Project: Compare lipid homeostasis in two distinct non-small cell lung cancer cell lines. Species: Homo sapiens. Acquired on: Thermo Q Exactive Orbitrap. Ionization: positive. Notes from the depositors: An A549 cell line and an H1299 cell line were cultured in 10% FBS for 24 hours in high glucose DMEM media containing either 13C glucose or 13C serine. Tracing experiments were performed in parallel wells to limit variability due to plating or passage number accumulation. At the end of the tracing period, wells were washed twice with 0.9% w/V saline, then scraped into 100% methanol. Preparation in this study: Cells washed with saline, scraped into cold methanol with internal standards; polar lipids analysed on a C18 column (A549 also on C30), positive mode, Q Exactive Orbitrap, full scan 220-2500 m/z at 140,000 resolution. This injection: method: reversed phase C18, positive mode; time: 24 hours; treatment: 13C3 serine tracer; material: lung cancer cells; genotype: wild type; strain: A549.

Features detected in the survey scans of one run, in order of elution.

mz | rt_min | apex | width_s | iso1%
955.6010 | 14.15 | 9.7e5 | 9 | 60
895.6969 | 14.15 | 7.6e5 | 17 | -
897.1426 | 14.15 | 6.8e5 | 7 | 91
916.6770 | 14.15 | 6.2e5 | 10 | 46
806.6046 | 14.15 | 3.8e5 | 11 | 62
831.7210 | 14.15 | 3.3e5 | 6 | -
940.6768 | 14.15 | 3.3e5 | 12 | 42
979.6467 | 14.15 | 2.8e5 | 8 | -
846.7132 | 14.15 | 2.8e5 | 4 | 82
1014.5611 | 14.15 | 2.6e5 | 12 | -
980.6165 | 14.15 | 2.6e5 | 10 | -
939.6309 | 14.15 | 2.5e5 | 6 | 99
853.6538 | 14.17 | 1.9e6 | 7 | 62
947.9110 | 14.17 | 1.9e6 | 6 | 69
922.6564 | 14.17 | 1.4e6 | 10 | -
839.1859 | 14.17 | 1.3e6 | 5 | 65
924.6648 | 14.17 | 1.3e6 | 10 | 48
838.1824 | 14.17 | 9.7e5 | 5 | -
953.5977 | 14.17 | 6.4e5 | 10 | 78
427.3264 | 14.17 | 6.2e5 | 8 | 73
1179.7988 | 14.17 | 5.2e5 | 4 | 54
1248.0382 | 14.17 | 4.6e5 | 3 | -
1654.3816 | 14.17 | 4.3e5 | 5 | 68
874.7471 | 14.17 | 4.0e5 | 6 | 74
859.6643 | 14.17 | 3.9e5 | 6 | -
834.6367 | 14.17 | 3.3e5 | 14 | -
861.6656 | 14.17 | 3.2e5 | 6 | -
925.6203 | 14.17 | 3.0e5 | 6 | -
896.1409 | 14.17 | 2.8e5 | 6 | -
665.5945 | 14.17 | 2.6e5 | 4 | -
867.1614 | 14.17 | 2.6e5 | 4 | -
706.6308 | 14.17 | 2.3e5 | 6 | -
1012.5602 | 14.17 | 2.2e5 | 10 | -
1056.9650 | 14.17 | 2.1e5 | 6 | -
1304.9897 | 14.17 | 2.1e5 | 5 | -
802.6674 | 14.18 | 2.9e6 | 9 | 44
784.6209 | 14.18 | 1.1e6 | 12 | 57
1001.6882 | 14.18 | 6.2e5 | 7 | 64
867.6616 | 14.18 | 5.4e5 | 5 | 97
1246.0303 | 14.18 | 5.3e5 | 4 | 102
684.6493 | 14.18 | 4.2e5 | 9 | -
1276.0115 | 14.18 | 4.1e5 | 4 | 79
926.6219 | 14.18 | 3.8e5 | 7 | 106
869.1655 | 14.18 | 3.7e5 | 4 | -
913.6679 | 14.18 | 2.6e5 | 8 | -
575.5006 | 14.18 | 2.4e5 | 8 | -
944.7096 | 14.18 | 2.2e5 | 9 | -
909.1490 | 14.18 | 2.2e5 | 4 | 108
512.3379 | 14.18 | 2.1e5 | 4 | -
428.3297 | 14.20 | 5.8e5 | 8 | -
1013.5583 | 14.20 | 4.1e5 | 12 | -
957.5992 | 14.20 | 3.7e5 | 10 | 39
758.5685 | 14.20 | 2.5e5 | 23 | -
989.8619 | 14.21 | 2.2e6 | 7 | 71
894.6939 | 14.21 | 1.3e6 | 17 | -
923.6601 | 14.21 | 9.7e5 | 10 | -
1040.9685 | 14.21 | 8.4e5 | 7 | 83
1026.9290 | 14.21 | 8.4e5 | 7 | 70
824.6492 | 14.21 | 7.1e5 | 10 | 45
635.6158 | 14.21 | 3.5e5 | 4 | -
877.6589 | 14.21 | 3.3e5 | 31 | -
344.9842 | 14.21 | 3.2e5 | 281 | -
676.6128 | 14.21 | 2.9e5 | 5 | -
761.6707 | 14.21 | 2.7e5 | 130 | -
939.1300 | 14.21 | 2.5e5 | 7 | -
403.1936 | 14.21 | 2.4e5 | 233 | -
654.6378 | 14.21 | 2.2e5 | 5 | -
981.6189 | 14.21 | 2.1e5 | 10 | -
813.6915 | 14.22 | 5.5e5 | 50 | -
636.6191 | 14.22 | 4.2e5 | 5 | 65
714.6029 | 14.22 | 3.1e5 | 8 | -
331.2480 | 14.22 | 2.8e5 | 189 | -
1011.5568 | 14.22 | 2.8e5 | 12 | -
432.8849 | 14.22 | 2.2e5 | 243 | -
808.6217 | 14.24 | 1.2e6 | 7 | 53
826.7022 | 14.24 | 6.5e5 | 6 | -
824.6951 | 14.24 | 6.3e5 | 5 | -
830.6033 | 14.24 | 3.8e5 | 7 | 76
982.6204 | 14.24 | 3.4e5 | 11 | -
634.6129 | 14.24 | 3.3e5 | 5 | -
719.5583 | 14.24 | 2.8e5 | 5 | -
880.6722 | 14.24 | 2.6e5 | 14 | 83
946.7051 | 14.24 | 2.4e5 | 4 | 69
683.6661 | 14.24 | 2.4e5 | 5 | -
896.7001 | 14.24 | 2.3e5 | 17 | -
945.7032 | 14.24 | 2.0e5 | 7 | -
646.6015 | 14.25 | 2.3e6 | 6 | 39
604.6023 | 14.25 | 2.2e6 | 7 | 62
624.6195 | 14.25 | 1.1e6 | 6 | 42
623.6166 | 14.25 | 5.9e5 | 7 | -
821.6007 | 14.25 | 2.1e5 | 14 | -
786.6331 | 14.25 | 2.0e5 | 11 | -
606.6090 | 14.27 | 2.8e6 | 6 | 39
644.5947 | 14.27 | 1.7e6 | 8 | 61
622.6127 | 14.27 | 7.6e5 | 7 | -
921.6542 | 14.27 | 2.7e5 | 5 | -
593.4908 | 14.27 | 2.5e5 | 4 | -
555.5343 | 14.28 | 1.1e6 | 6 | 41
657.5435 | 14.28 | 2.0e5 | 8 | -
664.5872 | 14.30 | 4.0e5 | 8 | 47
882.6939 | 14.30 | 2.7e5 | 18 | -
628.5514 | 14.31 | 1.4e6 | 9 | 48
633.5063 | 14.31 | 6.2e5 | 9 | 35
669.5427 | 14.31 | 4.2e5 | 9 | 42
411.3466 | 14.31 | 2.1e5 | 76 | -
744.5534 | 14.31 | 2.1e5 | 44 | -
818.6645 | 14.33 | 1.6e6 | 9 | 53
840.6460 | 14.33 | 4.7e5 | 10 | 49
850.6688 | 14.33 | 3.8e5 | 10 | 54
721.5947 | 14.33 | 2.0e5 | 7 | -
828.6839 | 14.34 | 4.2e5 | 20 | 46
876.6863 | 14.34 | 3.0e5 | 10 | -
648.6290 | 14.36 | 2.1e6 | 7 | -
649.6323 | 14.36 | 1.7e6 | 7 | -
709.6840 | 14.36 | 5.8e5 | 7 | 43
688.5906 | 14.36 | 4.9e5 | 7 | 49
707.6770 | 14.36 | 3.9e5 | 7 | -
708.6807 | 14.36 | 2.9e5 | 6 | -
754.6201 | 14.36 | 2.1e5 | 6 | -
686.5859 | 14.37 | 2.3e5 | 5 | -
846.5938 | 14.37 | 2.3e5 | 8 | -
359.3149 | 14.37 | 2.0e5 | 191 | -
802.6328 | 14.38 | 2.1e6 | 9 | 60
824.6144 | 14.38 | 6.6e5 | 9 | 66
836.6957 | 14.40 | 6.3e5 | 7 | -
814.7119 | 14.40 | 3.4e5 | 6 | -
677.4855 | 14.40 | 3.1e5 | 7 | 48
1216.0670 | 14.40 | 2.4e5 | 3 | 83
848.6014 | 14.40 | 2.3e5 | 15 | -
635.5009 | 14.41 | 1.6e6 | 7 | 39
701.5311 | 14.41 | 7.9e5 | 6 | 49
597.5451 | 14.41 | 6.5e5 | 6 | 47
679.4306 | 14.41 | 2.2e5 | 5 | -
820.7401 | 14.43 | 2.3e5 | 9 | -
1399.3873 | 14.44 | 3.3e5 | 56 | -
901.8047 | 14.44 | 2.6e5 | 31 | -
563.5394 | 14.46 | 9.6e5 | 9 | -
847.6852 | 14.46 | 5.2e5 | 11 | -
862.7863 | 14.46 | 5.0e5 | 50 | -
924.6193 | 14.46 | 3.3e5 | 10 | -
772.6181 | 14.46 | 2.8e5 | 22 | -
343.2093 | 14.46 | 2.7e5 | 239 | -
603.5321 | 14.47 | 1.2e6 | 8 | 37
874.6638 | 14.47 | 4.7e5 | 9 | 71
828.6474 | 14.49 | 1.7e6 | 9 | 69
683.6086 | 14.49 | 5.0e5 | 147 | -
810.6362 | 14.49 | 4.0e5 | 13 | 56
636.6290 | 14.49 | 3.9e5 | 5 | -
780.6258 | 14.49 | 3.7e5 | 9 | 59
790.6910 | 14.49 | 2.8e5 | 22 | -
727.6822 | 14.49 | 2.1e5 | 10 | -
325.3097 | 14.49 | 2.0e5 | 89 | -
852.6835 | 14.50 | 1.7e6 | 9 | 53
697.6592 | 14.50 | 8.0e5 | 7 | 47
850.6324 | 14.50 | 7.1e5 | 8 | 60
816.3426 | 14.50 | 5.8e5 | 6 | 39
365.3022 | 14.50 | 5.5e5 | 191 | -
1398.8868 | 14.50 | 4.8e5 | 39 | 63
364.2560 | 14.50 | 4.8e5 | 276 | -
781.4578 | 14.50 | 4.7e5 | 5 | 65
736.4026 | 14.50 | 4.3e5 | 5 | -
828.7167 | 14.50 | 4.3e5 | 7 | -
816.5553 | 14.50 | 4.3e5 | 44 | 49
564.5429 | 14.50 | 4.0e5 | 9 | -
948.6664 | 14.50 | 3.4e5 | 10 | 57
340.0038 | 14.50 | 3.3e5 | 7 | -
383.3151 | 14.50 | 3.2e5 | 43 | -
867.7397 | 14.50 | 3.0e5 | 17 | -
872.6097 | 14.50 | 2.8e5 | 9 | -
767.4432 | 14.50 | 2.6e5 | 6 | -
843.3605 | 14.50 | 2.4e5 | 6 | -
743.5463 | 14.50 | 2.4e5 | 25 | -
690.6008 | 14.50 | 2.3e5 | 6 | -
914.7720 | 14.50 | 2.2e5 | 8 | -
237.0788 | 14.50 | 2.0e5 | 119 | -
719.6404 | 14.50 | 2.0e5 | 4 | -
706.6712 | 14.50 | 2.0e5 | 4 | -
848.6921 | 14.51 | 6.0e5 | 6 | 74
1493.7776 | 14.51 | 5.8e5 | 4 | 66
958.7904 | 14.51 | 4.9e5 | 43 | 52
900.8017 | 14.51 | 4.5e5 | 25 | -
778.6920 | 14.51 | 4.1e5 | 44 | 61
379.3924 | 14.51 | 3.5e5 | 5 | -
329.1568 | 14.51 | 3.3e5 | 244 | -
826.7088 | 14.51 | 3.2e5 | 5 | 68
922.3870 | 14.51 | 3.2e5 | 5 | -
863.7890 | 14.51 | 3.1e5 | 30 | -
664.5879 | 14.51 | 3.1e5 | 4 | -
765.4265 | 14.51 | 2.9e5 | 7 | -
717.6142 | 14.51 | 2.2e5 | 133 | -
345.1518 | 14.51 | 2.2e5 | 181 | -
988.9290 | 14.51 | 2.1e5 | 42 | 80
926.6187 | 14.51 | 2.0e5 | 7 | -
850.7025 | 14.53 | 9.6e5 | 7 | -
367.3200 | 14.53 | 4.5e5 | 9 | -
810.7095 | 14.53 | 4.3e5 | 4 | 62
669.5418 | 14.53 | 3.6e5 | 5 | -
1397.3890 | 14.53 | 3.3e5 | 38 | 163
301.1406 | 14.53 | 3.2e5 | 268 | -
827.6250 | 14.53 | 2.8e5 | 15 | -
